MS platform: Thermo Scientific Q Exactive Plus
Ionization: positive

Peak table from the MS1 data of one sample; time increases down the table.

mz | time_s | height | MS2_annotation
110.020 | 757 | 2.6e7 |
114.091 | 757 | 6.2e6 |
393.285 | 757 | 4.4e6 |
357.278 | 758 | 1.5e7 |
375.289 | 758 | 8.0e6 |
113.963 | 759 | 1.0e7 |
312.289 | 759 | 6.9e6 |
300.289 | 761 | 1.2e7 | C18H38NO2+
154.990 | 761 | 9.2e6 |
89.507 | 761 | 4.1e6 |
391.284 | 763 | 2.8e7 |
316.321 | 763 | 2.1e7 |
616.462 | 763 | 6.9e6 |
415.211 | 763 | 2.8e8 |
432.237 | 763 | 1.7e8 |
846.440 | 763 | 5.1e7 |
119.085 | 763 | 2.0e7 |
851.396 | 763 | 1.5e7 |
437.193 | 763 | 1.2e7 |
281.138 | 763 | 9.1e6 | C15H21O5+
135.080 | 763 | 8.4e6 |
528.373 | 763 | 7.6e6 |
235.069 | 763 | 5.7e6 |
442.170 | 763 | 5.5e6 |
299.149 | 763 | 5.4e6 | C15H23O6+
255.582 | 763 | 4.7e6 |
110.020 | 765 | 2.9e7 |
89.507 | 765 | 3.9e6 |
302.305 | 769 | 1.3e7 |
113.963 | 769 | 1.1e7 |
98.512 | 769 | 2.4e7 |
111.020 | 770 | 7.2e6 |
98.512 | 773 | 2.2e7 |
110.020 | 775 | 2.5e7 |
626.186 | 779 | 4.6e6 | C31H32NO13+
357.278 | 780 | 9.8e6 |
98.512 | 780 | 2.1e7 |
674.504 | 780 | 4.4e6 |
182.985 | 781 | 5.0e6 |
419.351 | 781 | 5.0e6 | C27H47O3+
586.415 | 781 | 4.7e6 |
113.964 | 782 | 7.9e6 |
357.278 | 786 | 1.8e8 |
785.591 | 786 | 7.6e7 | C48H81O8+
375.289 | 786 | 2.2e7 |
807.573 | 786 | 1.5e7 | C48H80NaO8+
339.268 | 786 | 7.3e6 |
410.326 | 786 | 5.8e6 |
408.310 | 788 | 6.8e6 |
373.273 | 788 | 5.5e6 |
354.285 | 789 | 3.9e6 | C17H40NO6+
200.201 | 791 | 1.5e7 |
297.232 | 791 | 6.8e6 | N-(1-Methylheptyl)-N'-phenyl-1,4-benzenediamine, C20H28N2 [M+H]+
98.512 | 792 | 1.4e7 |
739.643 | 794 | 1.4e7 |
761.625 | 794 | 4.5e6 |
644.457 | 798 | 4.2e6 |
255.232 | 799 | 9.6e6 | C16H31O2+
638.186 | 802 | 5.0e6 |
110.020 | 804 | 1.5e7 |
321.242 | 805 | 7.6e6 | C20H33O3+
594.160 | 807 | 7.4e6 |
450.204 | 808 | 3.9e6 |
704.514 | 810 | 8.0e6 |
660.488 | 810 | 1.7e7 |
258.243 | 810 | 1.5e7 | C15H32NO2+
366.285 | 810 | 5.4e6 |
410.311 | 810 | 4.7e6 |
616.462 | 812 | 3.2e7 |
572.436 | 813 | 7.4e7 |
528.409 | 814 | 1.2e8 |
511.383 | 814 | 6.0e6 |
533.365 | 814 | 5.6e6 |
440.357 | 815 | 2.9e8 |
484.383 | 815 | 1.7e8 |
423.331 | 815 | 2.4e7 |
467.357 | 815 | 1.1e7 | C24H51O8+
489.339 | 815 | 1.1e7 |
702.498 | 815 | 5.2e6 |
790.587 | 815 | 5.1e6 |
396.331 | 816 | 3.5e8 |
352.305 | 816 | 1.6e8 |
335.279 | 816 | 5.2e7 |
401.287 | 816 | 4.7e7 |
379.305 | 816 | 4.0e7 |
308.279 | 816 | 2.6e7 |
445.313 | 816 | 2.4e7 |
357.261 | 816 | 1.7e7 |
291.252 | 816 | 1.3e7 |
110.020 | 816 | 1.0e7 |
313.234 | 816 | 6.9e6 |
456.334 | 816 | 4.8e6 |
434.321 | 817 | 9.2e6 |
806.582 | 818 | 5.7e6 |
356.279 | 819 | 2.1e7 | C20H38NO4+
400.305 | 819 | 1.6e7 |
444.331 | 819 | 6.2e6 |
361.235 | 819 | 6.1e6 |
762.556 | 820 | 9.6e6 |
718.530 | 821 | 1.8e7 |
